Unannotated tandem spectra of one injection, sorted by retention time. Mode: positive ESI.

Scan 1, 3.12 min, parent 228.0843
71.9098 5
85.0284 7
102.9330 5
168.1021 12
177.0429 5
209.9060 16
219.2394 12
228.0845 100

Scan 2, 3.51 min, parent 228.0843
113.9662 3
122.0968 4
124.0096 4
141.1713 4
147.0315 4
156.0364 5
168.1022 8
189.9426 4
209.9062 13
210.0741 10
228.0845 100

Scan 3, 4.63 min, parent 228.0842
89.8761 3
112.0506 4
126.0548 3
156.0363 3
168.1019 6
209.9059 9
210.0746 3
228.0844 100

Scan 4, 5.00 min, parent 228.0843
56.9821 2
112.0503 2
117.9434 3
130.1496 3
139.0422 3
156.0364 5
165.9815 3
168.1027 5
196.0592 3
209.9057 7
210.0750 7
210.1118 3
228.0845 100

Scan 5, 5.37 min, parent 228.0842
122.0964 4
151.1463 4
156.0366 3
168.0652 3
168.1022 6
209.9059 6
210.0734 3
218.8950 6
218.9053 6
228.0844 100

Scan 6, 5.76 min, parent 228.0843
54.9641 2
112.0996 3
118.9265 3
122.0961 6
144.8781 3
150.0332 3
150.0917 3
168.1020 7
209.9057 9
210.0746 4
210.0959 3
210.1126 3
228.0844 100

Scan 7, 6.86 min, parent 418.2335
70.0652 2
74.0601 1
84.0445 3
84.0810 2
86.0965 2
96.0445 2
98.0601 3
102.0549 2
116.0707 2
126.0552 1
129.1023 2
136.0758 1
144.0657 1
147.0765 2
160.0970 1
162.0761 3
163.0992 2
164.1072 3
166.0867 1
374.1719 3
400.1504 3
418.2329 100

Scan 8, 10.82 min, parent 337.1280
203.1068 56
213.0916 58
217.1224 41
227.1071 67
229.1225 50
231.1018 76
245.0804 51
245.1173 73
255.1013 45
259.0953 46
273.1114 100
277.1219 46
291.0855 53
291.1226 83
291.1357 63
301.1059 80
305.1153 92
305.1500 61
319.0798 61
319.1169 91
319.1310 76
319.1549 46

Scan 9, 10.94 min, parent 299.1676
107.0856 11
121.1012 11
151.0752 11
163.0754 11
173.1326 14
175.0755 15
179.0706 12
189.0912 13
193.0861 19
203.0702 15
207.0651 11
207.1017 17
221.0809 19
235.0966 27
239.0908 15
253.1062 22
263.0916 15
263.1283 12
267.0855 11
281.1009 26
281.1374 13
299.1665 100

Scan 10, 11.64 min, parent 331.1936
81.0699 6
95.0855 7
98.9842 13
107.0855 5
109.0650 5
135.0805 7
169.0862 6
173.1329 7
189.0908 6
197.0963 5
225.0910 5
235.0968 5
239.1066 8
243.1017 6
253.1093 5
257.1156 6
267.1245 5
271.0963 5
285.1111 9
285.1470 6
313.1443 7
331.1938 100

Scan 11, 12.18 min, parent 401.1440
86.0965 53
163.0755 53
173.0963 46
187.0756 45
189.0910 58
201.0909 48
217.0863 54
235.0969 47
245.0813 48
249.1125 50
259.0963 65
263.0918 51
273.1117 56
277.1073 75
287.0911 65
305.1024 84
319.1169 75
323.1109 95
337.1270 100
351.1066 74
365.1224 85
365.1590 46

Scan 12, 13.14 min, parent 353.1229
201.0911 46
203.1068 42
215.1068 48
229.0866 46
229.1226 64
243.1019 42
247.0970 55
257.1172 42
261.1126 56
271.1334 53
275.0913 67
275.1274 60
289.1073 56
289.1436 87
293.1017 39
307.1171 75
307.1531 55
317.1383 87
321.0959 42
335.1122 76
335.1480 100
353.1186 69

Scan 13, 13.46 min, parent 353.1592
187.1118 41
205.0860 44
215.1069 49
219.1015 41
229.0864 45
229.1225 45
247.0965 53
247.1333 41
257.1170 53
261.1116 57
275.0910 58
275.1277 67
289.1065 49
289.1434 94
293.1022 49
307.1170 58
307.1528 63
317.1382 54
321.1448 43
335.1117 68
335.1479 100
353.1553 70

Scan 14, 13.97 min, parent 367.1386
215.1066 52
229.1226 56
243.1019 52
243.1382 52
247.0966 44
261.1124 71
271.0968 57
271.1323 47
275.1281 73
289.1069 81
289.1437 46
303.1228 60
303.1589 70
307.1168 54
317.1022 51
321.1334 76
331.1174 52
331.1540 55
335.1115 50
349.1277 99
349.1642 100
367.1353 85

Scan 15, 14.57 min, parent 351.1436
157.1014 23
185.0959 23
199.1118 28
217.1224 27
227.1068 26
231.1017 27
231.1382 23
245.1176 44
259.1332 33
269.1535 23
273.1122 48
287.1281 33
287.1646 37
291.1222 42
301.1064 22
305.1383 51
305.1743 30
315.1589 40
319.1142 25
333.1330 53
333.1691 60
351.1419 100

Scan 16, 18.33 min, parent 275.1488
81.0700 44
95.0856 47
107.0856 41
125.0961 59
133.1013 53
145.1013 42
147.1167 55
159.1172 50
161.0965 61
173.0963 45
179.1068 62
187.1120 50
201.0912 42
201.1276 48
203.1277 53
208.1414 78
215.1070 100
215.1433 78
229.1223 44
229.1588 55
240.1680 54
257.1537 75

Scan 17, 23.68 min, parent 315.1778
99.1022 4
193.1560 5
251.8383 4
315.1780 100

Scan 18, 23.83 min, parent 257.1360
56.0391 3
62.0070 4
87.9957 4
95.0858 10
95.1179 4
98.0194 4
111.0613 4
165.1641 5
184.9725 4
257.1364 100

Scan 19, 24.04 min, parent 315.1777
69.0701 9
77.1054 4
81.0700 9
83.0855 5
95.0857 7
97.1012 8
100.0022 4
102.1399 4
109.1014 7
121.1013 5
133.1011 8
135.1173 6
145.1049 7
145.8852 4
151.1484 6
176.9870 4
199.9976 6
217.1952 8
235.2061 10
283.2094 6
315.1776 100

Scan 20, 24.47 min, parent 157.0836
69.0619 6
69.0700 17
97.0649 7
97.1011 12
101.0461 7
111.0806 10
118.9669 7
157.0838 100

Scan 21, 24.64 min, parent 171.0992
62.0182 5
83.0856 11
89.0711 9
105.9777 5
111.0804 7
143.9528 7
153.1026 8
171.0992 100

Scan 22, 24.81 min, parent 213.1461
76.0031 3
90.0090 3
213.1464 100

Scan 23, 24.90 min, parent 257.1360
51.0078 5
128.9315 8
174.0492 7
257.1367 100

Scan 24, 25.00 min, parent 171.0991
59.9808 3
72.0445 7
83.0856 6
89.0711 10
95.0490 3
97.0653 4
107.0853 4
111.0804 3
125.0960 7
137.0507 3
153.0913 7
153.1022 4
153.1275 5
154.0864 9
171.0993 100

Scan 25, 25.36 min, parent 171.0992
69.0701 5
72.0445 7
79.0542 4
83.0856 5
83.1173 4
89.0709 9
104.0587 4
111.0442 4
111.0806 5
125.0961 6
135.0805 4
153.0911 8
153.1272 6
154.0861 8
171.0993 100

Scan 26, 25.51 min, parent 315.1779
135.1171 6
205.1961 5
220.0705 10
301.2386 5
315.1780 100

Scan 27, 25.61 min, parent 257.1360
169.9926 7
194.1987 6
221.7957 14
257.1362 100

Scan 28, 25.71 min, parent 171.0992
69.0700 16
83.0856 8
89.0712 8
107.0855 6
125.0962 6
125.1549 5
153.0910 8
171.0994 100

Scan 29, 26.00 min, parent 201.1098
51.9898 5
59.8959 5
61.9445 6
75.0403 6
81.0701 12
95.0857 6
113.9949 5
123.0806 11
123.1171 15
128.0865 6
137.9061 7
140.9681 5
151.0753 9
201.1104 100

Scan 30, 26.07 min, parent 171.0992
62.0539 5
69.0700 10
76.0735 6
83.0855 6
93.0696 8
111.0804 7
112.8395 6
125.0963 8
139.1018 6
146.0517 7
153.0913 12
154.0868 7
171.0994 100

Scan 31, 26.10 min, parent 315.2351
69.0700 40
81.0699 37
83.0857 38
95.0857 65
145.1050 28
149.1327 28
153.1273 27
217.1955 93
218.0198 69
235.2061 58
271.1526 26
281.9671 25
283.2101 34
315.2358 100

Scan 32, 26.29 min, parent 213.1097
58.9299 8
91.1201 8
153.1174 10
206.9300 9
213.1097 100

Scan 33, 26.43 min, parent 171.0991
83.0857 7
89.0709 7
111.0441 7
111.0805 9
122.8485 5
135.1164 5
148.0193 5
153.1273 6
171.0994 100

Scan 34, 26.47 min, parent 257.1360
52.9893 5
91.1024 6
111.8436 6
217.0764 26
257.1363 100

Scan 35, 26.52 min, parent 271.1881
65.0711 2
90.8735 2
160.9603 2
215.1277 11
271.1883 100

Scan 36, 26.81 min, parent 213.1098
71.9898 6
158.2012 8
213.1099 100

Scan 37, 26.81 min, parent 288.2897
55.0710 5
215.9189 27
215.9318 11
288.2899 100

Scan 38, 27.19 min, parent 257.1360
54.9341 5
64.0066 5
81.0699 7
95.0858 7
96.0963 5
122.8777 6
218.9808 12
238.9357 6
257.1362 100

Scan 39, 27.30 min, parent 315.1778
202.1908 4
205.0145 3
263.2109 4
315.1782 100

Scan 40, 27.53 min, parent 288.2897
91.1221 6
129.0008 6
217.9600 25
288.2899 100

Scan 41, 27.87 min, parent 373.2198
51.9196 3
68.9179 3
89.0756 4
321.9442 4
373.2198 100

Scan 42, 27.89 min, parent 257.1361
118.0683 8
257.1359 100

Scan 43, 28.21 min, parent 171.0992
69.0700 12
83.0854 7
88.9069 7
94.0487 5
111.0805 7
134.8719 8
153.0911 11
171.0993 100

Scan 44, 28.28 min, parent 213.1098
52.2033 6
52.7717 6
55.1710 7
75.8283 7
78.2457 6
79.7667 7
99.4002 7
102.1925 7
112.2144 7
116.7459 7
121.6404 7
152.2171 7
195.1380 7
196.6967 9
213.1101 100

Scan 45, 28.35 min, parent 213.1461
50.2907 4
55.3828 5
55.4752 5
56.5401 5
67.2284 5
68.4220 5
92.7803 5
93.7413 5
96.6388 5
98.2807 5
99.4116 5
112.2256 6
118.1031 5
120.3043 5
127.6868 6
174.3907 5
191.5791 5
213.1463 100

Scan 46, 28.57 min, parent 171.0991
58.0874 6
67.0543 6
69.0700 8
71.0587 6
74.9121 6
79.0542 7
80.9944 6
83.0855 12
83.9892 6
93.0701 8
99.0675 7
107.0853 7
111.0801 6
153.0909 13
167.9808 7
171.0992 100

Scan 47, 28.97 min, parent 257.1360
77.0220 4
83.0387 4
225.7807 5
247.8448 4
257.1363 100

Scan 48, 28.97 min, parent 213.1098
55.2925 8
65.8793 7
67.7398 7
77.8054 7
82.7112 7
83.2873 8
85.5006 7
100.5274 7
115.1825 8
126.1362 8
198.4264 9
213.1099 100

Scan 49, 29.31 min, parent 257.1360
123.1634 6
236.9039 7
257.1363 100

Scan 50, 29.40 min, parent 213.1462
64.0937 3
137.9474 3
213.1464 100

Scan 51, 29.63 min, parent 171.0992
55.0546 7
83.0856 6
89.0707 8
91.9559 7
107.0855 8
111.0442 6
111.0810 7
129.0970 6
153.0911 12
171.0992 100

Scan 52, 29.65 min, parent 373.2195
54.9250 4
106.9039 4
228.1512 4
373.2192 100

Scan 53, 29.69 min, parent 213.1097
55.0820 5
110.0460 6
190.0019 6
213.1099 100

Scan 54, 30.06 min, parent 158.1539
102.0914 24
158.1540 100

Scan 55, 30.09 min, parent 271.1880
55.0545 2
57.0700 4
69.0700 3
71.0856 3
81.0699 2
83.0856 2
85.1012 3
95.0855 2
97.1014 2
103.0752 4
104.0012 2
117.0910 3
144.0256 1
145.8143 2
215.7864 2
271.1881 100

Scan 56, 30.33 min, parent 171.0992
69.0701 7
83.0856 6
84.9498 4
89.0709 7
107.0856 6
111.0805 7
117.9418 4
171.0993 100

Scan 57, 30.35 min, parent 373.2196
105.0351 4
176.9140 3
218.8647 12
273.1612 4
373.2196 100

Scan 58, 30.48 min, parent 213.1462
70.8927 3
94.0596 4
97.9450 4
109.1339 3
213.1463 100

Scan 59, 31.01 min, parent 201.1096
69.1017 4
81.0698 6
123.1167 13
185.8135 6
201.1104 100

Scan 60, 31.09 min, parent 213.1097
51.9839 6
80.1009 7
103.9754 7
114.9878 6
213.1098 100

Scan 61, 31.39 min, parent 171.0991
69.0701 8
89.0710 6
153.0911 12
168.1098 7
171.0993 100

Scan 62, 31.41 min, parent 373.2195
53.8915 3
64.9599 3
87.0339 3
163.1724 4
373.2197 100

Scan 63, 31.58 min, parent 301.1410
270.3087 13
301.1410 100

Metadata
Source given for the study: environmental samples
Method: laboratory 24
Material: algae extract 5% in marine DOM
Extract: PPL solid-phase extraction
Dataset: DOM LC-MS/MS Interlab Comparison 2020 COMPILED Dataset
